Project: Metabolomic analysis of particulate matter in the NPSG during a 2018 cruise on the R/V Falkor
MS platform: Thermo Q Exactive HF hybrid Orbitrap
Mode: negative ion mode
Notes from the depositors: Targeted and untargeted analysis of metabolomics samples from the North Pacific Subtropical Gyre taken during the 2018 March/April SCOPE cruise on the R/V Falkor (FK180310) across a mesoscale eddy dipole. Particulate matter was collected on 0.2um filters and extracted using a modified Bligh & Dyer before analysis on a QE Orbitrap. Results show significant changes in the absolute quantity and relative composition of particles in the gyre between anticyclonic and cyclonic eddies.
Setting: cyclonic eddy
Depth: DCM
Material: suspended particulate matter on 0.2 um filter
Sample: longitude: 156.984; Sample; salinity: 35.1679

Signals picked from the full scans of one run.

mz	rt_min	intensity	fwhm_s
373.187	4.35	1.6e5	45
61.002	4.37	3.2e5	8
130.040	4.37	2.8e5	8
131.035	4.37	2.5e5	9
61.017	4.37	2.2e5	5
193.066	4.37	1.3e5	15
60.957	4.39	2.7e5	13
65.997	4.39	2.1e5	19
60.974	4.39	1.3e5	12
61.027	4.40	2.3e5	13
186.078	4.40	1.8e5	7
122.035	4.40	1.8e5	15
138.066	4.40	1.3e5	7
100.039	4.40	1.2e5	23
562.875	4.40	1.2e5	14
135.970	4.43	5.4e5	75
290.133	4.43	1.4e5	36
239.140	4.43	1.2e5	52
124.998	4.43	1.1e5	7
60.957	4.45	1.9e5	7
157.086	4.45	1.5e5	22
325.184	4.45	1.2e5	4
121.065	4.45	9.1e4	18
257.103	4.48	2.3e5	85
261.135	4.48	1.2e5	11
389.182	4.49	1.6e5	29
227.419	4.51	2.0e5	12
61.002	4.52	6.9e5	5
82.040	4.52	4.9e5	10
148.051	4.52	3.7e5	7
131.035	4.52	3.6e5	8
114.019	4.52	2.7e5	10
111.019	4.52	1.6e5	31
247.082	4.52	9.8e4	7
136.051	4.54	4.1e5	5
61.010	4.54	1.9e5	19
169.086	4.54	1.1e5	9
157.015	4.55	2.7e5	4
144.975	4.55	1.2e5	5
199.134	4.57	1.4e5	55
255.124	4.57	1.4e5	10
325.185	4.57	1.0e5	7
243.160	4.60	9.4e4	9
153.091	4.63	1.1e5	14
146.071	4.63	9.7e4	6
393.214	4.63	9.4e4	17
229.108	4.65	2.4e5	29
239.140	4.65	1.7e5	11
299.114	4.65	1.3e5	19
78.918	4.65	1.3e5	11
185.118	4.65	1.3e5	23
72.008	4.65	1.0e5	5
214.153	4.65	9.6e4	7
227.422	4.66	1.9e5	4
133.051	4.68	3.6e5	4
162.067	4.68	1.6e5	17
144.056	4.68	1.4e5	9
205.160	4.68	9.5e4	10
146.965	4.69	3.0e5	11
231.124	4.69	1.1e5	15
61.027	4.71	2.7e5	13
169.086	4.71	2.0e5	5
134.960	4.71	1.7e5	96
77.968	4.71	1.3e5	16
349.188	4.71	9.8e4	10
227.419	4.74	2.2e5	47
90.009	4.74	1.2e5	17
319.140	4.74	1.1e5	10
122.060	4.74	1.1e5	15
312.902	4.74	9.1e4	5
331.140	4.77	1.5e5	12
183.066	4.77	9.3e4	7
87.008	4.78	5.1e5	46
285.135	4.78	1.3e5	23
277.166	4.78	1.2e5	10
166.050	4.78	1.1e5	31
65.013	4.80	5.6e5	4
82.029	4.80	4.0e5	4
68.013	4.80	4.0e5	11
92.024	4.80	3.3e5	4
105.045	4.80	3.2e5	28
171.067	4.80	3.2e5	14
130.040	4.80	2.9e5	22
118.040	4.80	2.9e5	14
157.051	4.80	2.8e5	5
163.062	4.80	2.6e5	16
110.035	4.80	2.2e5	15
124.051	4.80	2.1e5	3
150.066	4.80	2.1e5	18
107.024	4.80	2.0e5	20
60.016	4.80	1.4e5	31
301.166	4.80	1.3e5	24
81.045	4.82	3.2e5	6
215.837	4.82	1.4e5	25
129.055	4.83	5.3e5	177
84.008	4.83	1.9e5	99
78.918	4.83	1.1e5	5
188.905	4.83	9.9e4	9
60.974	4.85	2.1e5	8
311.169	4.85	1.5e5	26
